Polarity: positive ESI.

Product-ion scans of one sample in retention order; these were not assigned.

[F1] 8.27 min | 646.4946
mz:
227.1450 265.2848 309.2802 311.2990 332.0119 361.2861 369.2301 397.1455 587.2465 625.4811 635.9020 642.8815 643.3958 643.4741 643.5264 643.5884 643.9048 644.0075 644.4324 644.4839 644.9379 646.4940
Relative intensity:
17 22 24 22 19 18 17 17 17 18 20 35 41 91 24 19 24 39 59 29 36 1000

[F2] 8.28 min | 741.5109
mz:
101.0613 108.0849 149.1279 215.1291 277.2131 309.2787 327.1886 349.1681 429.2887 442.3280 483.3716 497.3930 734.4636 737.4771 737.9676 738.4698 738.5612 738.9678 739.4908 739.5775 739.9986 741.5123
Relative intensity:
37 29 32 42 35 177 29 28 35 28 29 28 30 39 34 94 37 52 115 30 35 1000

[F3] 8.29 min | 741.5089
mz:
115.0741 133.0833 178.1669 184.0716 267.1522 307.2610 309.2801 321.2407 387.2433 424.2557 531.3862 533.3294 679.3535 693.4862 737.5046 737.9829 738.4612 738.5132 738.9636 739.4994 739.9787 741.5083
Relative intensity:
30 32 28 31 29 44 73 43 36 32 33 38 29 38 40 48 110 78 93 149 77 1000

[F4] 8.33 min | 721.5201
mz:
215.1319 217.1574 219.1258 243.1118 309.2796 311.2932 312.3037 313.3076 469.2535 483.3892 503.3519 675.4563 714.4036 717.9685 718.4629 718.5135 718.5629 718.9634 719.4825 719.5908 719.9618 721.5294
Relative intensity:
56 43 49 50 68 50 48 43 49 43 48 44 55 48 69 88 52 113 160 49 56 1000

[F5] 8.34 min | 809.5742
mz:
89.0602 221.1443 227.1403 229.0988 309.2817 312.2993 323.2578 331.1683 355.3008 722.9741 726.9684 805.4991 805.5862 805.6213 806.4948 806.5783 807.0000 807.4367 807.5413 807.5833 808.0247 809.5771
Relative intensity:
37 35 50 36 88 51 50 54 36 53 36 62 101 67 54 64 47 37 131 115 52 1000

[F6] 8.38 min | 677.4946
mz:
99.0779 151.0789 159.1184 209.0816 289.1588 299.0651 303.1393 309.2711 421.2178 439.3377 483.4167 505.3527 621.2343 673.5037 673.9456 674.4059 674.4534 674.5269 674.9547 675.4474 675.9697 677.4922
Relative intensity:
31 25 26 25 39 25 29 48 69 29 26 28 25 25 45 55 48 55 51 100 48 1000

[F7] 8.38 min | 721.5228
mz:
83.0844 143.1097 189.1097 215.1066 227.1261 257.1383 295.2294 309.2823 311.2309 437.2060 602.3954 638.4079 700.1254 704.5151 717.9503 718.4456 718.4881 718.5386 718.9608 719.4248 719.4954 721.5220
Relative intensity:
31 37 24 35 24 23 24 24 25 42 24 29 24 38 42 60 66 66 27 26 121 1000

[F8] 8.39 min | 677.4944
mz:
89.0639 123.0803 175.1322 211.0941 221.1407 309.2768 311.3101 319.1858 459.3294 468.3677 505.3678 594.8824 674.4165 674.4650 674.9327 675.0967 675.3950 675.4331 675.4741 675.5401 675.9259 677.4944
Relative intensity:
17 17 24 22 23 26 22 19 19 28 22 25 30 58 50 20 33 56 119 22 22 1000

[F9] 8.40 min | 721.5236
mz:
155.0685 157.1190 171.0611 177.1094 215.0837 232.0922 283.1892 309.2779 311.2966 437.2316 511.3976 638.4025 649.9268 717.5220 717.9704 718.4222 718.4698 718.5207 718.9771 719.4970 719.7828 721.5201
Relative intensity:
19 18 19 19 29 27 24 63 33 18 18 29 21 26 19 35 74 80 56 97 19 1000

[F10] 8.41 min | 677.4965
mz:
101.0997 127.1495 143.1140 162.9143 163.1528 199.0945 245.0726 278.1566 325.2319 443.2791 459.3325 558.9126 595.8350 634.2883 667.1782 673.9429 674.4780 674.9461 675.1122 675.3438 675.4594 677.4957
Relative intensity:
22 20 28 20 20 51 20 21 20 26 24 20 23 22 20 35 118 42 24 39 82 1000

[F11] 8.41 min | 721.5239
mz:
125.0530 171.0610 172.1261 184.0801 199.1331 227.1277 243.1222 257.8343 311.2878 331.1726 375.1943 390.1311 717.4649 717.5068 717.5515 718.5012 719.3989 719.4579 719.5039 719.9700 720.0196 721.5201
Relative intensity:
25 23 26 27 29 25 51 25 39 50 37 28 29 24 32 97 38 113 96 94 29 1000

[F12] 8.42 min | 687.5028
mz:
85.1017 159.1359 167.0557 283.0305 299.0579 354.2380 355.0730 357.0675 372.1060 395.2451 429.0865 430.0809 445.1180 505.3537 598.4640 635.9005 643.4677 683.9608 684.4797 685.4875 685.9637 687.5028
Relative intensity:
20 16 21 33 50 19 45 19 21 19 37 24 22 18 18 16 16 22 51 261 20 1000
